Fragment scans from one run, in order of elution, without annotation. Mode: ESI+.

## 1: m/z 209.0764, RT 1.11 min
```text
209.0777   1000
203.0165   228
193.1235   260
193.0018   197
192.9603   71
191.0672   142
190.0061   228
165.0909   228
149.0518   220
```

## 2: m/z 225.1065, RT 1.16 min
```text
225.1081   1000
215.0301   204
159.9625   204
135.9661   85
127.1032   141
```

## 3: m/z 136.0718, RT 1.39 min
```text
136.0710   1000
116.9700   217
81.0686   203
```

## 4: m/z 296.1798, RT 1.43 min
```text
281.0759   78
279.1960   82
279.0796   49
253.0609   66
237.0698   66
185.0781   111
184.1040   221
183.0991   1000
183.0662   78
181.9863   78
173.1474   119
140.0698   127
136.0730   61
```

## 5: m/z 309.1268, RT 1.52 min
```text
309.1306   1000
307.1489   278
299.0499   191
291.0082   68
289.1461   130
286.9323   142
281.8978   130
278.3248   167
263.9856   191
249.1414   154
249.0597   185
209.1198   204
115.0759   204
```

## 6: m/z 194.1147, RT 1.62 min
```text
194.1119   156
176.9797   1000
175.9991   188
175.9727   172
174.9729   172
161.8770   82
156.9664   229
152.0724   221
143.0977   221
135.0455   344
130.9666   271
117.0903   303
109.0967   279
```

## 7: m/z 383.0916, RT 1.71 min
```text
383.0970   1000
365.1303   111
350.8880   120
322.9769   132
307.1036   94
295.3524   98
267.2442   124
266.0378   111
245.0750   128
233.0791   128
223.0884   145
221.0437   111
209.0795   94
197.0427   132
185.0470   197
183.0989   103
173.1343   145
97.0303   132
```

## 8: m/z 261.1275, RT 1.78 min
```text
261.1313   1000
258.0727   95
251.1328   109
249.0511   136
243.0503   77
225.0864   64
215.0571   95
199.1370   141
149.0968   123
128.9898   27
113.0620   146
```

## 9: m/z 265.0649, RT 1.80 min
```text
265.0659   1000
249.1919   142
247.0806   142
246.9210   196
242.9193   155
218.9436   101
213.0781   41
197.0008   122
176.1080   216
157.0493   142
```

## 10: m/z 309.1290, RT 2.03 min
```text
309.1298   1000
307.1515   73
303.0096   152
291.0828   112
291.0522   157
288.9361   146
279.0695   90
261.0589   146
252.9182   129
251.1667   62
235.1494   247
229.0408   129
223.1180   191
205.1188   73
165.0423   135
155.0267   56
```

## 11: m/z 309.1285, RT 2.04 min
```text
309.1311   1000
307.2010   98
307.1484   146
307.1375   179
293.0873   171
276.6956   211
263.0704   244
260.0333   293
255.0858   163
245.0341   98
215.0592   219
175.0180   244
142.0754   171
128.0140   252
117.0712   163
```

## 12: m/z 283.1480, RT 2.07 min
```text
283.1503   1000
281.1291   137
265.1353   144
265.0931   237
245.8110   86
231.9796   367
220.8777   151
207.0971   187
205.0844   158
171.0337   180
```

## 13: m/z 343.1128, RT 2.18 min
```text
343.1165   1000
341.2655   228
341.1628   360
329.0834   221
285.1142   206
281.1233   213
255.2267   198
243.0563   221
215.0395   191
204.0369   221
185.0801   537
165.0580   456
163.0755   456
155.1040   257
153.0547   279
151.0655   198
143.1080   235
137.0531   265
```

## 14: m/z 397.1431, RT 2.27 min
```text
347.1083   604
339.1000   651
330.0626   674
327.0629   721
322.0723   697
310.0985   1000
304.1376   674
275.1017   791
251.0155   651
243.0777   581
215.0450   697
210.8168   791
210.0801   604
209.0794   697
187.0476   1000
170.0639   930
167.0618   628
152.1270   674
```

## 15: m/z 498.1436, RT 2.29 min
```text
498.1473   811
333.0506   134
318.1189   114
283.1500   120
282.1032   117
268.0732   155
259.0639   219
239.0396   122
227.0897   227
221.0823   163
203.0478   114
197.0833   128
192.0389   131
186.0853   131
185.0798   1000
172.0329   114
153.0539   128
133.0538   181
```

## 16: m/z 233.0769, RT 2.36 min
```text
233.0765   1000
224.0826   223
222.0847   762
220.1028   261
219.0788   185
217.1024   177
215.0620   238
213.0835   285
213.0632   308
197.0116   192
193.0264   177
189.1273   254
177.0074   246
173.0973   185
171.1143   231
158.9935   485
156.0896   169
105.0518   269
```

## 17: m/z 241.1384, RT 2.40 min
```text
241.1405   1000
234.1902   62
231.9161   208
224.1366   177
219.0290   151
207.1361   286
205.1188   99
204.0933   198
195.1018   120
184.1121   109
183.1002   135
177.0898   120
167.1005   198
107.0680   182
99.0435   130
```

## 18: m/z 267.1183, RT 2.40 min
```text
267.1188   1000
251.1604   168
250.1515   191
249.1069   122
244.0316   252
215.0857   115
208.0958   198
184.9832   46
183.1029   137
181.0874   237
154.9895   46
```

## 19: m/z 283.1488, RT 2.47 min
```text
283.1518   1000
281.1389   133
277.0802   55
268.0717   51
267.1577   57
267.1139   50
266.1351   58
265.1446   64
263.9014   46
259.0677   51
236.0944   58
231.0525   55
229.1071   69
226.0428   53
225.0887   50
221.0762   44
180.0062   46
143.0576   53
```

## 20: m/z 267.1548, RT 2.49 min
```text
267.1559   1000
251.0909   228
249.2168   117
249.1508   265
249.1138   142
249.0691   136
245.1279   123
245.0530   105
233.1459   161
230.0576   191
214.8871   142
209.1082   154
208.0958   173
194.0461   210
163.1087   154
127.1099   179
```

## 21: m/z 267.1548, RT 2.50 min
```text
267.1573   1000
259.0772   72
251.1323   79
250.9349   79
249.1109   115
247.0678   77
235.0594   82
232.1404   69
211.0565   69
193.0846   95
181.9512   67
174.0814   79
154.9795   69
141.0826   82
139.0392   87
133.0697   67
113.0595   67
99.0553   100
```

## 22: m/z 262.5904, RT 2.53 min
```text
260.0878   417
252.0858   271
252.0606   250
251.0858   1000
250.9078   257
245.0810   312
242.0776   285
236.0805   438
233.0768   271
227.0703   257
220.0675   250
206.0781   326
200.1239   257
191.0643   257
188.0647   306
174.0603   250
158.9876   431
153.1207   292
```

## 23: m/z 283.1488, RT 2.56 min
```text
283.1508   1000
281.1426   166
275.0452   152
265.1432   124
251.9057   179
249.1067   117
247.1273   200
239.1285   172
225.2201   214
225.1095   159
208.1043   145
183.0974   152
181.0095   131
167.0335   124
152.0703   255
126.0926   193
106.0135   214
97.1008   186
```

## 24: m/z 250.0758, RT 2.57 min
```text
250.0776   1000
237.0293   235
229.0771   133
205.0562   137
201.0082   133
193.0591   325
185.0429   251
184.0598   133
163.0477   177
158.9994   188
155.0243   137
149.0307   145
147.0390   129
143.1077   157
110.9730   137
107.0489   188
97.0284   369
87.0345   137
```

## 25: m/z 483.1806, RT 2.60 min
```text
483.1838   1000
480.1706   122
452.1761   122
422.1617   131
414.6529   149
405.2860   118
353.1636   140
349.1035   122
317.1341   122
310.0632   131
309.1206   140
307.0653   122
297.1062   145
283.0929   127
269.0934   118
251.1132   122
227.0651   181
177.0474   149
```

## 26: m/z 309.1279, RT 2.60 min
```text
309.1306   1000
307.1604   202
295.1677   193
289.1472   227
277.9064   193
267.9740   202
267.0327   286
263.1256   202
251.1258   202
249.1478   210
247.1275   185
245.1498   193
244.9939   260
242.0695   193
241.1068   260
235.0840   177
223.1241   168
137.0575   235
```

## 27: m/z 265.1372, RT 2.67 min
```text
257.1223   579
250.0693   438
249.1487   631
249.0689   456
247.1209   526
243.0679   474
231.1371   386
225.0705   456
215.1234   404
207.1005   1000
201.0518   631
193.0790   561
191.0945   438
179.0668   456
163.8189   631
163.1162   438
133.0650   509
116.0113   544
```

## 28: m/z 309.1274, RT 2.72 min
```text
309.1283   1000
307.1445   94
307.1186   94
290.0773   94
275.0446   105
260.2738   125
254.8724   133
248.0920   117
246.9015   86
237.0334   109
221.1141   98
215.0063   133
207.1398   133
205.0955   141
197.1428   105
173.1233   98
162.1280   117
129.0863   102
```

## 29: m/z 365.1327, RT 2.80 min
```text
365.1343   1000
363.1577   255
363.1198   264
312.1526   218
283.1024   273
234.1319   209
233.0726   300
227.1036   273
207.1027   354
201.0912   227
201.0093   264
195.0403   264
183.0675   255
181.0442   273
175.1285   255
168.0748   255
147.0677   291
87.0436   236
```

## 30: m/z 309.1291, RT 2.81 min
```text
309.1324   1000
307.2325   180
307.1523   337
299.0835   163
291.1949   101
291.1643   135
281.8943   236
281.0791   146
244.1061   197
243.0897   141
237.0547   129
219.0671   174
195.0711   129
184.9994   197
181.0510   197
160.9867   112
138.1226   214
99.0415   129
```

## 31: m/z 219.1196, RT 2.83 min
```text
217.1202   59
211.0536   65
202.9908   84
201.1281   70
201.0914   62
181.9888   89
177.0552   46
161.0929   84
158.0540   84
133.1111   76
115.0642   68
113.0997   78
113.0824   54
113.0592   1000
85.1018   124
```

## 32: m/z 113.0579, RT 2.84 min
```text
113.0567   1000
```

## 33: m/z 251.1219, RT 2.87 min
```text
251.1251   1000
245.0809   174
243.9070   261
235.9548   296
234.9598   383
234.1199   252
233.1116   261
222.0305   165
216.9412   139
214.9074   244
198.9283   113
197.1124   217
162.0751   252
159.0670   261
125.0237   304
109.1011   217
```

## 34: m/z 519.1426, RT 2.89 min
```text
519.1481   1000
498.1491   179
489.0965   151
471.0847   145
464.0655   207
432.1247   291
392.0532   251
365.0793   240
357.1267   151
307.0827   151
295.1129   151
270.1038   156
261.1092   162
237.1066   156
237.0055   151
191.0397   151
183.0652   184
165.0961   179
```

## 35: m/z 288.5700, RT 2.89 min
```text
286.0765   267
281.9781   199
281.9413   219
279.0593   233
269.1613   212
252.8772   267
249.1321   267
217.1233   199
194.1239   199
182.0470   226
181.0509   1000
175.0050   233
172.9902   233
171.0677   199
163.9800   226
142.0257   192
136.9782   199
113.0575   199
```

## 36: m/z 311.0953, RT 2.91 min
```text
309.1341   1000
296.0911   452
295.2637   261
295.1405   244
280.1054   322
275.0984   278
262.0641   270
258.8982   235
240.9833   296
233.1006   287
215.0683   339
197.1127   270
181.0484   374
167.0621   261
155.1062   270
151.0410   330
136.0778   287
128.0413   235
```

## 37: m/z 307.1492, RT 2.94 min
```text
307.1499   455
305.1556   238
305.0895   224
297.1586   238
297.0899   238
296.0885   224
290.1389   259
269.0245   231
268.0455   217
267.0878   350
265.1374   231
253.0670   182
233.0637   196
225.0975   224
210.9900   210
184.0417   294
182.0554   350
181.0466   1000
```

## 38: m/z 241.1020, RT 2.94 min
```text
241.1008   1000
212.0936   194
197.0872   181
183.0974   169
181.0363   144
166.0672   188
137.1366   225
122.0686   169
```

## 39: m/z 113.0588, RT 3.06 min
```text
113.0588   1000
113.0151   205
```

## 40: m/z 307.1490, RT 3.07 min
```text
307.1510   1000
305.1280   61
305.0825   61
291.1463   61
291.1051   96
290.3326   66
263.1515   54
263.1159   91
236.0743   73
235.1298   70
233.0913   80
229.0469   73
207.0629   56
184.0770   96
181.0474   52
163.1113   66
125.0950   98
99.0431   56
```

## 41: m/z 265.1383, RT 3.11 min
```text
265.1408   1000
255.1055   82
249.1488   53
242.1163   67
217.0884   55
209.1172   80
206.0900   103
205.0871   95
191.1100   55
190.0668   55
189.0769   61
189.0491   52
187.0750   53
178.0932   74
174.0653   63
167.0687   52
167.0339   52
125.0618   55
```

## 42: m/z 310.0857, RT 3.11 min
```text
308.1562   1000
298.0697   342
263.0729   439
253.1594   317
245.0690   354
236.0287   342
224.0028   427
221.0765   317
209.0856   305
201.1285   305
201.0099   597
185.0594   329
183.0654   293
171.1253   293
170.0692   390
131.0515   317
128.9828   280
109.0681   378
```

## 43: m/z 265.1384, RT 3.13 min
```text
265.1412   1000
260.0884   86
249.1437   83
248.1180   76
231.0679   66
225.0740   100
218.9349   76
194.1629   83
192.1093   83
191.0564   93
185.1243   100
178.0799   76
177.0476   100
170.9976   73
165.0604   83
121.1004   76
117.0692   86
99.0476   113
```

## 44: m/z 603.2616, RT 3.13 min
```text
454.1408   820
453.0889   949
449.4845   846
441.1528   974
415.2536   974
415.1634   872
413.1581   795
401.1794   820
382.6548   769
263.1259   846
263.0806   820
245.0677   846
227.2063   1000
227.0562   872
211.1726   872
191.0811   846
185.0457   769
137.0576   923
```

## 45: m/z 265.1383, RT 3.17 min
```text
265.1395   1000
256.1690   194
249.1450   194
248.9752   175
222.9697   117
209.1115   126
205.0849   160
204.9908   165
193.0435   160
180.9938   126
179.1099   136
177.1616   165
177.0954   155
161.0603   131
141.0900   117
137.1369   131
95.1000   160
86.0674   175
```

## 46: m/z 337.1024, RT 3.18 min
```text
337.1041   1000
335.1815   403
335.1377   156
309.1315   234
301.0892   273
300.1465   169
300.0982   156
294.8499   162
285.1476   169
284.1194   195
279.1565   162
255.9810   182
223.0976   169
185.0323   156
183.0007   162
176.1003   188
111.0675   221
95.0515   221
```

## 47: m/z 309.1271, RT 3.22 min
```text
309.1313   1000
307.1103   133
284.0550   170
274.1112   165
272.1299   149
242.0847   154
223.0941   154
211.0796   128
205.1272   133
204.8763   181
191.0257   138
181.1542   149
175.1471   165
158.9905   160
151.0381   154
137.0737   165
99.0414   128
93.0696   154
```

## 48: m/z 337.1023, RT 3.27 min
```text
337.1031   1000
335.1815   573
335.1469   273
311.1826   222
297.0521   205
293.1692   239
283.1763   342
274.9560   205
244.1528   308
231.0796   282
230.0666   402
215.0767   316
215.0139   308
207.1372   273
207.0971   248
179.0041   248
163.0297   214
160.9842   299
```

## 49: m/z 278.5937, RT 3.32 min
```text
272.1203   252
269.0900   244
267.0920   1000
264.1086   313
260.0817   278
235.0473   278
233.0943   583
229.0770   348
226.0608   322
225.0827   261
211.0769   435
195.0684   383
183.0759   304
170.0923   304
157.1216   322
149.0258   252
117.0691   287
110.9771   339
```

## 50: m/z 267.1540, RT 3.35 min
```text
267.1540   1000
265.0248   221
263.8298   164
257.0678   139
246.0575   213
231.1036   115
229.0917   344
220.9337   139
219.0993   205
207.1399   139
203.0644   262
197.0116   164
193.0734   172
166.0901   205
129.0729   254
121.1001   172
109.1010   246
102.9478   188
```

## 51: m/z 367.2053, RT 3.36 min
```text
367.2106   1000
365.1995   135
365.1410   225
349.2010   195
348.1050   90
347.1191   123
322.2113   105
309.1637   132
293.1461   93
292.1643   120
291.0421   111
261.0589   126
260.9945   126
260.0527   87
251.1239   578
240.8841   90
169.0731   111
167.0696   102
```

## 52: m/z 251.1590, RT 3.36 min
```text
251.1601   1000
234.9536   104
233.1581   104
232.1375   73
227.0229   108
223.9964   97
217.0715   108
215.0389   94
213.0314   56
209.0477   108
208.0814   76
198.9300   94
193.1649   104
193.1373   97
183.1001   59
161.0221   80
158.0690   128
151.0284   104
```

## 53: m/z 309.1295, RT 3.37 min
```text
309.1305   1000
307.1802   226
298.1379   212
293.1932   212
291.1576   212
290.0678   267
286.0995   233
267.1139   281
253.1115   281
239.0947   199
228.8901   199
211.0826   212
206.1011   240
205.1758   425
196.1212   199
191.1084   212
183.1001   205
174.0683   205
```

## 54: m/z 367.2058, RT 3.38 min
```text
367.2094   1000
365.1938   142
365.1305   150
349.1970   102
345.1963   68
336.0994   72
335.1945   57
329.1007   70
309.1635   119
293.1356   91
288.0771   57
251.1226   322
183.0840   76
168.0622   57
165.0884   66
139.1004   68
123.0808   76
123.0439   87
```

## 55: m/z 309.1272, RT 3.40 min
```text
309.1315   1000
301.1234   166
293.2050   194
287.0639   223
275.0917   240
265.1064   143
265.0837   166
263.2452   154
249.1478   194
225.1874   160
207.1403   149
156.0774   154
155.1012   194
149.0988   183
123.1161   160
121.1003   200
117.0972   177
92.0504   177
```

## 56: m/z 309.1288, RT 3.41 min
```text
309.1316   1000
307.1559   126
300.0873   119
293.1537   116
275.1629   123
270.0054   112
269.0605   134
263.1642   148
239.0947   112
218.0161   119
215.1557   101
171.0624   97
157.0790   152
156.1445   152
156.0026   166
135.0874   112
127.1121   112
92.0331   166
```

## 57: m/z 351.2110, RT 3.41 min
```text
351.2085   1000
349.1977   359
334.2016   229
333.1991   190
331.1992   157
315.1862   157
311.1194   157
307.2081   196
276.1230   216
236.0956   209
235.0941   477
230.0757   157
223.1775   203
192.0732   235
183.1001   229
178.1646   183
101.0593   170
93.0658   177
```

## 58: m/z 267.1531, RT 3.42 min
```text
267.1564   1000
265.1418   169
265.0737   339
256.0825   161
250.9363   246
250.0191   186
249.1382   195
249.1099   136
233.1063   195
231.1354   271
226.0367   212
225.1065   203
209.1053   212
193.0764   237
191.1194   288
180.0570   178
171.1171   305
105.0336   212
```

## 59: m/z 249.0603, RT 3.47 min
```text
247.0841   771
241.1165   971
240.1063   743
238.0770   714
220.9996   828
213.0697   743
209.1490   800
209.0827   657
208.0703   714
196.9256   685
185.0486   657
177.0636   714
168.0366   657
129.1027   714
113.0601   885
109.0535   714
101.0535   1000
99.0338   943
```

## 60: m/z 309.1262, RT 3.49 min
```text
307.1483   622
307.0513   509
293.1525   453
293.0707   1000
277.1335   603
272.0843   509
266.2230   415
263.1871   509
263.0837   1000
196.1046   566
191.0232   509
177.0703   585
167.1083   622
156.0749   472
155.0144   453
147.0583   528
101.0574   585
87.0400   434
```

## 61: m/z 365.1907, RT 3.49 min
```text
365.1918   1000
363.1754   238
357.1945   246
350.2057   246
345.1039   223
340.0394   269
331.2213   200
325.0956   208
316.0781   208
299.1430   192
298.0453   331
279.0064   223
273.1826   208
233.1157   223
203.1187   285
196.2106   223
183.0598   231
172.0721   277
```

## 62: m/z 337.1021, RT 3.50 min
```text
337.1042   1000
335.1792   246
335.1510   166
335.0990   177
329.1145   149
317.0891   137
309.1130   149
303.2067   120
288.1339   194
263.0540   223
236.1014   200
229.0947   160
213.1445   137
209.0733   131
182.0611   137
163.0296   137
157.0414   137
138.9827   131
```

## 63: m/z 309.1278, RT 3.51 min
```text
309.1285   1000
307.1902   204
307.1553   194
306.1231   130
298.1443   157
293.1723   148
293.0836   144
292.1672   125
291.2013   287
288.1001   162
262.1375   139
253.0033   130
250.1447   125
217.1698   157
183.0971   153
176.0759   134
151.0722   120
108.0903   148
```

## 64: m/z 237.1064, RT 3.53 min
```text
237.1086   1000
228.0709   91
220.0642   222
216.0911   57
197.0394   108
193.0207   136
189.1283   91
163.0702   142
135.0779   142
124.9901   170
123.0826   153
108.0447   193
105.0722   227
99.0809   148
```

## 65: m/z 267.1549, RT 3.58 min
```text
267.1571   1000
265.1906   178
265.1387   163
249.1443   217
249.1131   233
236.1171   256
234.0530   178
229.0787   171
220.1444   225
159.0094   233
155.1085   163
146.9134   209
123.0807   217
123.0454   295
123.0100   186
110.0058   271
97.0715   264
91.0538   194
```

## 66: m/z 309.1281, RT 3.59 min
```text
309.1300   1000
307.2606   264
307.2013   214
307.1746   243
307.1492   307
291.1902   243
291.1440   229
290.8961   229
269.0802   207
268.1630   250
234.0652   257
221.0732   200
219.1026   200
193.0820   236
177.1272   214
165.0883   229
138.1063   314
117.0907   229
```

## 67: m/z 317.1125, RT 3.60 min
```text
317.1158   1000
299.1464   250
291.0370   281
279.0363   273
267.0477   391
260.1043   281
237.0729   242
188.1249   305
187.1319   305
177.0103   312
167.0336   359
161.0020   273
149.0589   328
147.0773   234
133.0472   344
127.0740   258
107.0499   680
105.0336   438
```

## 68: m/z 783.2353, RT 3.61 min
```text
699.2952   674
692.2142   695
689.7486   630
555.1083   870
486.2246   782
457.1798   826
445.2129   630
437.1566   695
433.1933   630
430.2554   674
367.0969   1000
336.0956   739
299.0465   826
282.9286   652
267.0945   695
203.0817   804
201.0435   674
199.0521   652
```

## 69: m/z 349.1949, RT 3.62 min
```text
349.1991   1000
347.1860   173
331.1815   391
314.1302   241
302.1471   241
293.1762   180
286.1434   180
264.1312   271
237.0637   263
227.0710   195
201.0972   211
195.1018   218
175.0629   165
173.0661   233
167.0748   226
158.1091   218
149.0939   218
107.0433   218
```

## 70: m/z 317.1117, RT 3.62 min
```text
317.1138   1000
307.2401   213
306.1032   158
298.1419   142
291.0403   300
267.0363   130
249.0758   213
200.9874   138
185.0338   130
176.0298   150
153.0274   142
149.0584   190
133.0485   229
115.0376   138
108.0513   261
107.0478   391
98.9751   150
85.0275   126
```

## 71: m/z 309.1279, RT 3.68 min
```text
309.1310   1000
295.1538   243
293.1421   396
292.1643   207
291.1610   216
290.2172   252
283.1229   306
275.1675   243
271.0995   279
250.1136   234
240.0657   270
209.1313   369
196.8609   297
187.1074   288
183.0301   270
181.0820   487
165.0909   252
95.0396   207
```

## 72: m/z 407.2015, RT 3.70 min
```text
407.2032   1000
405.2315   242
405.1941   242
405.1772   275
380.0795   228
373.2628   269
349.3598   242
298.8465   295
293.1291   208
263.1318   248
251.1225   289
250.1481   221
249.1255   215
235.0105   208
233.1197   248
210.1606   208
189.0245   235
170.9894   221
```

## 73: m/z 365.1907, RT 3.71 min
```text
365.1891   1000
363.2135   290
363.1798   310
332.2002   330
276.0997   250
255.0986   340
253.1081   300
234.1656   260
209.9672   270
206.0924   320
193.0874   260
183.1000   260
174.0761   250
159.1067   320
158.9942   350
152.0727   300
151.1189   270
113.1018   420
```

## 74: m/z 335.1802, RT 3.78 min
```text
335.1846   1000
333.2030   127
333.1634   376
330.1166   139
319.2014   170
314.9284   146
313.1004   127
291.1543   170
289.1385   133
275.0718   121
273.1529   218
272.1466   139
233.0913   255
200.0987   109
183.0975   109
140.0697   151
127.0763   121
125.0973   194
```

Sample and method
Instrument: maXis
Study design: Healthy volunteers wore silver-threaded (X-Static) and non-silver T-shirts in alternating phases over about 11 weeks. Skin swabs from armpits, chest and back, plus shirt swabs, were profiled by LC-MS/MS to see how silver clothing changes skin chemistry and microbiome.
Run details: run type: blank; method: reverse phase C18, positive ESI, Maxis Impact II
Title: Lululemon clothes study
